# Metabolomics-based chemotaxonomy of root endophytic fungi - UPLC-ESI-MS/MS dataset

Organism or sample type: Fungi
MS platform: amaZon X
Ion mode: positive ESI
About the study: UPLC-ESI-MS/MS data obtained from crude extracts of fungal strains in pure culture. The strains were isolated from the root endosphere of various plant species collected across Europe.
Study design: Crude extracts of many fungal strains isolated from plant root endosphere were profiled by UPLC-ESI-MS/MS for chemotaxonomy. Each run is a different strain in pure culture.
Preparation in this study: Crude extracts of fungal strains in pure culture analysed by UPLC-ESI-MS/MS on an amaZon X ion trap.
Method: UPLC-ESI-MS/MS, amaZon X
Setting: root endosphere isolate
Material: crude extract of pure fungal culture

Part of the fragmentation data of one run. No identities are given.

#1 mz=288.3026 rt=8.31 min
162.1236 5
190.0978 15
203.1014 6
204.1246 100
205.1341 4
215.1880 3
228.1762 14
232.1399 65
233.1236 6
242.1078 5
246.1326 39
252.1405 5
259.1130 3
260.1711 12
268.2094 9
269.1411 4
270.1708 34
271.1801 5

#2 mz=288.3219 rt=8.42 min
190.1325 14
203.1019 5
204.0947 100
227.1597 9
228.1814 8
232.1589 44
240.1645 4
241.1431 10
242.2080 5
243.1952 5
244.1671 5
246.1238 23
260.1272 6
263.7623 6
268.2355 28
269.1365 17
270.2152 43
271.1240 13

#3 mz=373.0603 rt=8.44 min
133.1475 7
151.1771 10
167.1225 44
168.1153 4
169.1581 12
185.1171 100
186.1299 10
187.1480 3
203.0746 29
204.0686 3
219.0913 23
220.1070 3
233.0698 4
335.1948 2
353.1729 37
353.7874 2
354.1510 6

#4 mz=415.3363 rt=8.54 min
117.1504 4
119.1164 100
120.1246 7
127.0319 7
133.0787 19
145.0473 3
151.0542 2
247.0334 8
251.1956 4
259.0380 5
277.0594 13
279.0988 4
295.0622 28
397.1207 14

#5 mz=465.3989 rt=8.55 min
204.0612 3
205.0821 78
206.0751 12
233.0940 100
234.1221 17
235.1380 2
236.1320 2
253.1629 3
361.1971 4
405.1984 5
407.1310 2
421.2139 3
437.1657 18
438.1993 5

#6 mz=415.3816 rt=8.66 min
115.1258 2
119.1136 100
120.1115 8
127.1148 2
133.0542 17
246.0578 2
247.0233 3
251.2569 2
277.1107 12
279.0211 4
294.6929 3
295.0382 25
371.0559 3
396.0721 5
397.1773 13

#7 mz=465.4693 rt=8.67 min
205.0605 100
206.0624 13
209.0787 15
233.0927 88
235.0980 20
236.1118 24
237.1359 23
251.0844 40
253.1164 56
361.2162 70
365.1045 31
366.1086 17
394.1176 38
395.1131 14
405.2303 84
406.1962 13
421.2491 70
437.1685 29

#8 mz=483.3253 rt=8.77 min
138.0734 21
179.0438 20
193.0557 7
195.0678 14
207.0857 14
209.0401 15
235.1262 13
251.1126 86
252.1045 26
255.0504 16
277.1429 6
295.1139 18
321.0814 9
335.1448 9
365.1727 100
366.0773 15
379.0821 10
423.0977 6

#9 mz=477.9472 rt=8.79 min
169.0866 59
170.1487 3
212.1584 4
213.0838 100
214.1042 7
459.1500 3
460.1534 3

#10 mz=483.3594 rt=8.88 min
138.0661 42
139.0544 18
179.0452 81
181.0754 15
193.0517 19
207.0651 33
209.1672 15
225.0365 27
235.0439 28
251.0928 92
252.0991 100
253.0679 54
275.1502 12
295.0923 16
335.0619 11
351.1426 27
365.1493 42
379.1444 32

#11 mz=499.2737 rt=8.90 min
154.0564 52
168.0623 8
195.0207 48
209.0283 14
225.0021 21
241.0262 12
251.0526 14
267.0443 39
268.0466 100
269.0335 27
367.1207 55
381.0848 47
383.0885 8
395.1271 14
479.1710 21
480.1392 8
481.1589 28
482.1752 12

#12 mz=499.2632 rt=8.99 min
154.0209 46
195.0194 15
209.0092 19
267.0586 28
268.0457 100
269.1142 19
346.0582 12
353.0917 34
367.1022 27
373.1013 23
387.2006 15
395.1183 24
471.0967 19
472.1104 15
479.1977 30
480.2088 61
481.1542 30
483.2821 26

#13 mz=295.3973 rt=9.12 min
133.1528 12
135.1735 9
149.1004 7
157.0793 9
220.1975 7
221.1675 11
231.0983 11
235.2214 8
238.0773 11
248.0696 29
259.1560 30
264.1843 15
265.2418 7
266.0814 11
275.2338 8
276.2764 44
277.2012 100
278.1499 9

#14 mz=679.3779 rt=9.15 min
367.0917 23
461.0374 21
567.2435 24
616.0615 19
616.9247 14
632.1741 20
633.0632 17
637.1555 23
642.1417 16
643.2326 35
645.3723 17
657.0967 21
659.2685 38
659.9723 23
660.2786 49
660.7542 21
661.2602 100
662.2623 25

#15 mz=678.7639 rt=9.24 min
348.1032 23
349.1029 53
350.1291 46
351.1418 15
366.0723 14
367.1117 100
368.1769 17
387.3835 11
392.7277 14
492.2386 28
521.2323 31
539.2144 34
549.2036 20
550.1300 12
567.2073 55
568.1979 11
660.3004 94
661.2743 50

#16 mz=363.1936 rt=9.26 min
149.0971 6
165.0918 4
177.1287 8
179.0533 100
193.0478 6
207.0530 11
221.0911 14
235.0804 36
236.1113 58
237.0863 24
277.1638 24
299.1471 5
301.1484 16
303.1165 10
343.9920 4
344.2355 6
345.1361 4
345.3490 5

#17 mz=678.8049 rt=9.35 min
346.1169 21
348.1239 27
350.0766 34
366.1768 23
367.1459 50
399.0937 22
427.1219 25
523.1836 25
538.1829 42
554.1881 35
567.1749 33
642.2769 25
643.3450 22
659.1558 41
659.4410 22
660.2675 65
661.3253 57
662.2947 100

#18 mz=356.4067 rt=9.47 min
121.1305 17
140.1443 48
141.1482 21
142.1794 52
182.1191 26
183.1715 65
184.1559 41
233.1822 30
243.2068 25
251.1822 17
261.1754 76
262.1894 16
278.2544 22
279.2679 88
296.2380 100
297.2361 38
320.2928 26
338.2301 50

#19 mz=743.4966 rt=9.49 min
371.1821 36
372.1430 7
389.1993 23
390.1002 4
395.2425 29
457.1811 6
520.5079 5
543.3052 6
544.3134 7
557.2335 100
558.2951 27
575.2401 28
576.3020 6
581.3148 31
582.2683 17
683.4598 4
723.4051 6
725.3519 10

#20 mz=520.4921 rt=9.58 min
184.0626 100
185.0758 5
407.0141 2
426.8968 2
502.3396 84
503.2665 25
504.2933 4

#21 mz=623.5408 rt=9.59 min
241.0963 4
351.1797 6
369.1696 32
370.1035 4
405.2306 4
423.1905 100
424.1455 23
425.2337 4
441.1847 17
477.1984 49
478.2602 15
495.2344 54
496.2292 13
551.1384 77
552.1309 18
569.1819 57
570.2399 17
605.1568 4

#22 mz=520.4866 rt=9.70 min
184.0571 30
185.0843 3
501.2828 2
502.2819 100
503.3037 31
504.2828 4

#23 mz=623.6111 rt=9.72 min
369.0542 26
423.1640 57
457.3861 28
477.1998 51
495.2083 28
551.2283 50
569.1763 100
576.2134 52
577.9908 29
581.0440 33
586.0758 40
588.2562 26
593.3627 34
603.9796 57
604.3369 30
605.2134 41
606.2373 46
607.3507 31

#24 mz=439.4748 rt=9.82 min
138.0480 52
179.0645 63
207.0360 12
207.9890 13
209.0997 15
243.2364 14
251.1048 75
252.0718 51
253.1027 26
269.1294 19
351.1334 45
365.2302 15
379.1103 52
395.1921 15
404.1606 20
421.2689 22
422.2142 100
423.1964 43

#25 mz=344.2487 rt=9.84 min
102.1008 69
120.1103 85
186.2353 17
240.1978 18
255.1082 10
282.2771 19
284.2393 24
296.2939 23
297.2480 23
300.2983 100
301.2869 16
306.2410 12
324.2678 19
325.1426 31
326.2980 19
327.1887 21
332.0750 17
333.1088 42

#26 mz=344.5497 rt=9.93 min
102.9591 3
118.0468 2
120.1200 100
121.0169 5
240.2808 4
244.9971 4
265.2093 7
278.8961 3
288.0217 3
299.3578 3
300.3759 60
301.2865 14
302.2713 2
302.9272 3
325.1157 2
326.0530 5
327.1041 5
327.3405 5

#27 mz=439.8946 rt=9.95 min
138.1454 17
179.0814 34
198.0510 10
240.0743 10
243.1519 20
251.0958 21
252.1154 30
269.1545 14
310.2758 8
337.0703 14
379.1674 14
395.1555 8
412.2266 54
413.1779 10
420.2339 10
421.1663 17
422.2055 100
423.2309 55

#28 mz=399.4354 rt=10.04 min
143.0336 2
199.0151 55
200.0671 4
299.1409 100
300.1329 13

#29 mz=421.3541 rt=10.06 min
146.9771 33
202.9980 11
221.0122 13
253.1595 2
321.1020 100
322.1389 14
377.2228 2
403.2986 2

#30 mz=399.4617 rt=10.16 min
143.0331 2
199.0521 41
200.0041 2
225.0413 2
296.3326 6
299.0939 100
300.1313 11
383.1976 3

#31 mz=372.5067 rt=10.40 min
104.0532 5
116.0818 69
117.0866 3
128.1537 6
259.0533 5
265.2371 13
282.2924 39
283.2516 18
300.2984 100
301.2603 27
304.1802 5
318.0532 3
335.2946 3
353.1357 4
354.2628 26
354.6589 4
354.9802 7
355.3789 9

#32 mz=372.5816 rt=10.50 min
127.1511 5
133.0719 5
187.1698 15
191.1326 8
275.1786 19
282.3335 10
283.2546 100
284.2530 17
297.2169 6
300.2619 30
310.2659 7
317.2132 7
335.2173 11
353.2228 36
354.2781 18
355.0130 16
355.2381 5
356.1714 8

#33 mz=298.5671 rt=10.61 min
161.2392 5
261.2092 15
270.4236 2
279.1970 100

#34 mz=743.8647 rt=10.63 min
337.2606 43
353.1100 10
354.8059 15
355.0885 28
371.1830 18
373.1936 11
505.2766 13
520.9603 11
523.2355 63
524.2750 18
539.2641 18
707.0908 19
707.2856 23
707.4771 16
708.2362 10
724.2245 12
725.3191 100
726.3604 38

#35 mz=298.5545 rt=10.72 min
123.0532 7
135.1156 8
139.1470 4
140.8654 6
159.2094 4
165.1780 3
183.0805 44
183.2274 11
184.1513 5
239.2407 6
243.1650 10
244.2706 7
251.1479 15
253.0220 3
261.2098 9
262.2402 7
279.1766 100
280.1677 7

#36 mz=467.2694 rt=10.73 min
137.0576 6
151.0472 6
177.0300 4
179.0361 10
195.0158 13
208.0558 4
219.1218 8
221.0757 16
235.0877 35
236.0835 100
237.1172 11
255.0456 12
279.1302 9
305.2003 13
347.2289 6
349.1542 83
350.1626 17
363.2345 9

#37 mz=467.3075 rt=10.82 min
177.1353 7
179.0435 26
219.0786 5
221.1094 26
222.0471 4
225.0078 10
235.0909 30
236.1180 100
237.1345 16
253.0431 7
279.1389 11
303.1402 9
305.1852 7
335.1017 16
347.1931 5
349.1457 26
350.1212 4
363.1856 10

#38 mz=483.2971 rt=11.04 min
193.0830 4
195.0222 10
251.1152 9
252.0701 18
253.1119 3
255.1064 2
283.1243 10
295.0866 3
319.1368 2
363.2520 8
365.0777 5
371.1772 2
372.3362 9
381.0748 3
464.3845 6
465.3165 100
466.2819 28
467.3165 7

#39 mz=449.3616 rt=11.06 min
235.0573 15
236.1158 57
237.1658 26
333.1880 9
337.2189 68
338.2582 9
389.1927 100
390.1675 15
391.2666 9
397.2312 6
412.9062 7
413.3327 8
421.1092 8
430.3852 14
431.3219 13
439.7269 49
440.2763 19
440.7918 8

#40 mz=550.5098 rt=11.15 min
171.1819 3
236.0660 100
237.0633 10
238.0759 11
266.2026 2
272.1669 5
294.0793 12
295.0848 2
448.2760 3
504.2627 6
532.3997 9

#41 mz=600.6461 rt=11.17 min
177.1535 6
229.1290 19
257.1602 7
259.0219 2
301.1923 5
308.9718 2
309.2090 2
397.1651 2
415.1473 15
451.1826 3
495.3580 8
507.4906 2
539.4578 3
582.2361 2
582.5112 3
583.3329 100
584.3729 13
585.3735 5

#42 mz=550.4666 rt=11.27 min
236.0917 100
237.0795 19
252.1324 9
294.0988 12
336.1284 9
337.1199 13
382.2008 14
445.2128 8
504.3587 15
505.2050 11
531.2235 12
531.9952 11
532.2777 19
533.3052 13
534.3499 8
540.7186 77
541.1931 56
541.5720 13

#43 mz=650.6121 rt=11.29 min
236.1228 100
237.0908 16
294.1467 15
393.1382 18
515.2568 15
560.2958 13
576.3596 20
603.3103 13
604.4467 31
606.3058 25
612.9800 13
615.2083 16
631.3257 47
632.2045 41
632.4078 22
632.9775 22
633.3420 28
634.3655 22

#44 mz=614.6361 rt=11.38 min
177.0920 4
183.1676 3
221.0416 8
271.2462 3
283.1436 4
315.2006 8
327.1522 3
371.1577 3
397.0836 3
415.2140 27
416.2745 4
421.2967 3
509.3122 3
531.7448 3
553.2977 4
596.4775 4
597.2996 100
598.3247 20

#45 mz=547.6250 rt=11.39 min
251.0564 9
252.0989 10
253.0929 7
277.1253 6
335.1931 68
336.1997 7
337.2320 6
381.2119 25
382.1896 6
391.2563 10
425.2354 6
443.3207 84
444.3076 19
469.3516 6
487.2788 4
503.2624 100
504.2715 31
529.2952 9

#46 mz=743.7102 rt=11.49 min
337.1653 30
352.9762 26
353.1988 13
355.1960 51
371.1811 21
372.7644 19
505.2402 18
521.0148 31
521.2643 33
522.2719 22
523.2988 80
524.1936 32
539.2181 43
557.2281 21
707.3519 26
724.6816 15
725.3300 100
726.3624 46

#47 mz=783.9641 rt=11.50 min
297.0707 10
395.2554 44
396.1537 8
411.2408 37
412.2287 6
483.2193 15
484.2297 7
563.3915 6
581.3195 69
582.2813 21
597.3086 31
598.2725 12
599.2969 10
669.3483 100
670.3862 29
671.3369 5
746.3207 5
765.4565 16

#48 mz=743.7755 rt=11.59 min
229.1127 66
329.2952 12
337.2044 55
338.1383 17
355.2409 31
371.1931 27
373.2009 12
505.2593 16
521.0491 11
521.2648 14
523.2399 44
524.2675 15
539.2653 15
555.3691 13
565.2505 32
707.3497 23
725.3154 100
726.3308 62

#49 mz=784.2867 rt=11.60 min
297.1219 8
395.2628 52
396.2945 8
411.2358 25
413.2509 16
437.2646 5
483.2457 17
563.3502 8
581.3469 100
582.3274 25
597.3116 37
598.3375 15
599.3428 31
669.3514 93
670.3233 29
671.3448 7
765.4178 11
766.4547 7

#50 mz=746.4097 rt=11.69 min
271.2392 7
315.2223 11
337.1884 20
353.1557 9
355.1359 43
372.9283 24
373.2288 25
397.1756 8
523.0474 10
523.2941 13
524.1852 9
540.8752 9
541.2833 54
542.3301 20
547.2421 24
727.4075 45
729.4598 100
730.3887 18

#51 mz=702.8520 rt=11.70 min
221.1120 6
265.1130 4
271.1547 6
309.1478 4
315.0269 5
315.2478 6
353.2147 3
397.1622 4
441.2665 2
465.3459 3
503.2490 19
504.3026 3
553.2867 3
597.3174 4
641.3364 5
684.6109 4
685.3924 100
686.3771 17

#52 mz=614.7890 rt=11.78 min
221.0955 5
265.1089 3
271.2550 6
315.0375 5
315.2436 3
353.1489 3
415.2089 18
416.2287 4
509.3300 3
553.3081 4
597.3433 100
598.3044 24
599.3229 2

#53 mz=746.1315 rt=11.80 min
337.1706 21
338.1558 8
356.0937 12
356.2866 8
371.1737 10
371.7781 9
372.2238 11
523.2510 29
524.2003 30
539.2699 8
540.0967 8
707.7849 10
708.0949 14
708.3110 9
725.8687 25
726.3926 100
727.3307 31
728.3850 8

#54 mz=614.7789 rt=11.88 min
177.0426 3
221.1264 3
271.2953 3
309.1450 2
314.9334 4
315.1606 6
327.1879 3
353.2848 2
415.2010 25
416.1858 4
509.3849 3
553.3016 2
554.3271 2
597.3229 100
598.2679 21

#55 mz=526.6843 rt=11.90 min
221.1070 3
315.1945 4
327.1951 18
328.2029 4
508.5908 3
509.3320 100
509.9613 3
510.3484 24
511.2847 2

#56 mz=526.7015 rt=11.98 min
169.1734 3
187.1551 4
271.1674 4
327.1378 21
328.1730 3
340.1214 7
341.0947 3
433.2093 10
434.1435 3
493.1136 6
494.1557 3
507.2941 5
508.2990 4
508.7014 4
509.3546 100
510.3517 29
517.1438 3
517.6910 3

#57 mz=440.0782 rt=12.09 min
154.0972 3
172.0613 5
196.0740 4
225.1516 9
227.1556 14
239.0892 7
241.1524 3
251.2001 9
252.0512 6
269.2654 4
359.1800 2
404.1981 15
405.2127 4
412.3225 3
420.2770 5
421.3210 100
422.2101 82
423.2095 24

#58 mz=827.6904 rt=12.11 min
395.2248 69
396.2012 17
413.2599 9
455.2476 92
456.2389 25
563.3616 10
581.3217 100
582.2976 27
623.3334 30
624.4014 14
641.3436 95
642.3128 30
711.3972 14
765.4280 17
767.4524 79
768.4031 13
790.2583 9
809.4690 14

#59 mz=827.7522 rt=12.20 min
395.2702 47
396.2661 14
413.2757 60
414.2743 13
437.2502 71
438.3049 10
455.2694 24
563.4074 22
581.3409 28
582.3616 10
599.3421 88
600.3666 32
623.3405 87
624.3080 24
641.3265 29
723.4582 16
767.4584 100
768.4547 33

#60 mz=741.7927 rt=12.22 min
298.7406 7
351.2564 9
369.2606 47
370.2453 7
395.2352 90
396.2091 20
495.2752 6
522.3387 5
555.2852 100
556.2616 21
564.4141 5
581.2979 73
582.3143 18
583.2538 5
679.4587 10
681.3219 6
705.2230 5
723.4186 10

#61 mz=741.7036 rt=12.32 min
333.1962 13
369.2274 72
395.2722 78
396.2521 27
467.3560 100
468.2751 17
551.5968 17
555.3223 89
556.2598 23
581.3374 82
582.3171 26
601.5294 14
679.4486 15
705.2438 19
722.4417 16
723.0580 14
723.3394 30
724.4553 19

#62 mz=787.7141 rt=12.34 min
337.2195 39
354.7009 19
355.1829 25
415.2104 19
505.1139 15
505.2787 11
522.2914 14
522.9838 20
523.3352 69
524.2417 18
541.2405 12
583.2162 17
691.3297 31
709.4255 16
751.2662 31
752.3510 14
769.3466 100
770.3845 59

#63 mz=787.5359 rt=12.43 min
337.1721 48
395.2091 37
413.2080 35
415.1945 35
438.2171 26
523.0444 32
557.2863 35
581.3080 72
583.3525 41
599.3088 100
600.2468 26
625.2584 40
723.4351 36
724.5753 26
725.4820 50
751.3077 44
767.4351 37
769.3637 95

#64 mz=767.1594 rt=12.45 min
395.2300 57
411.2910 29
413.2589 19
483.2257 22
563.3273 90
564.3279 39
579.2604 20
581.3013 50
597.3237 100
598.2970 34
599.3569 73
600.3132 21
651.3107 91
652.2697 35
713.2778 28
720.2750 20
721.3091 40
731.2559 37

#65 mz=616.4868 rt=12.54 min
221.1261 17
265.1039 9
299.1880 13
327.2150 10
334.1160 8
334.6999 10
343.0966 13
415.2311 22
494.2299 19
494.7032 21
502.7556 54
503.2442 22
597.3486 35
598.3466 14
599.1203 10
599.3445 8
607.8131 100
608.2856 33

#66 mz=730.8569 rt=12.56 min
221.0696 5
265.0911 7
283.2422 3
308.8960 3
309.1470 5
342.8108 3
343.2691 3
353.1401 5
397.2230 3
415.2119 3
503.2749 20
504.3155 4
625.3124 4
669.4227 7
670.3245 4
710.3736 4
713.4041 100
714.3628 26

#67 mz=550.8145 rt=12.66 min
177.1151 2
221.1514 4
243.0878 4
299.2987 2
312.6673 3
343.1289 4
428.2039 10
428.7697 6
436.7720 23
437.2791 8
437.7428 4
439.2278 4
533.3078 3
541.1541 2
541.7966 100
542.2788 28
542.7634 3

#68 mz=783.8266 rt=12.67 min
369.2160 39
370.1800 9
377.2694 33
395.2577 30
419.2581 11
437.2499 75
438.2023 17
479.2228 9
555.3503 95
556.2826 28
563.3004 22
623.3496 93
624.3120 30
679.4780 23
680.3910 9
723.4287 100
724.4443 40
725.4731 10

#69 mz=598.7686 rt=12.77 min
177.0802 3
211.0555 2
221.0686 5
283.2117 3
343.1223 4
353.1102 3
371.1789 15
493.3921 3
494.1918 2
580.2972 2
580.7709 4
581.3452 100
582.3326 21
583.3450 5

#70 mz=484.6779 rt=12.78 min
362.1776 11
362.6718 3
370.7187 8
371.2053 5
466.3719 3
467.7829 2
475.7935 100
476.2486 41
476.8239 13

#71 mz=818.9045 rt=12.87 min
265.1011 4
299.2756 10
309.1542 5
311.0608 3
342.6942 3
343.1237 15
344.1719 3
353.1617 8
397.1316 7
441.1495 4
493.2959 6
547.2211 5
591.2916 15
669.4626 3
713.3589 3
758.1916 3
801.4684 100
802.3893 34

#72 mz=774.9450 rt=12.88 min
221.0928 5
265.1211 5
267.1497 3
299.2333 12
309.1476 3
327.1111 2
343.2507 8
353.1349 4
397.2360 3
493.3834 2
547.2686 18
548.2213 3
581.4069 3
625.3046 3
669.4290 3
713.4375 6
757.4540 100
758.4435 26

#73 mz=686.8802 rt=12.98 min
221.0774 4
265.1623 2
299.2717 5
309.1049 2
327.1936 3
343.0955 5
343.2931 3
415.2532 4
449.2443 2
459.2467 13
460.2226 3
581.2568 3
581.4485 2
625.2635 2
669.4193 100
670.3351 17

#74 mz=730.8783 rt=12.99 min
221.0182 3
265.0390 10
267.0673 5
310.1463 4
342.9578 3
343.2465 10
353.2086 4
503.2533 30
537.2984 5
581.4030 4
625.3823 4
626.3657 4
712.3110 4
712.6469 4
712.8962 5
713.4171 100
714.3386 25
715.2468 3
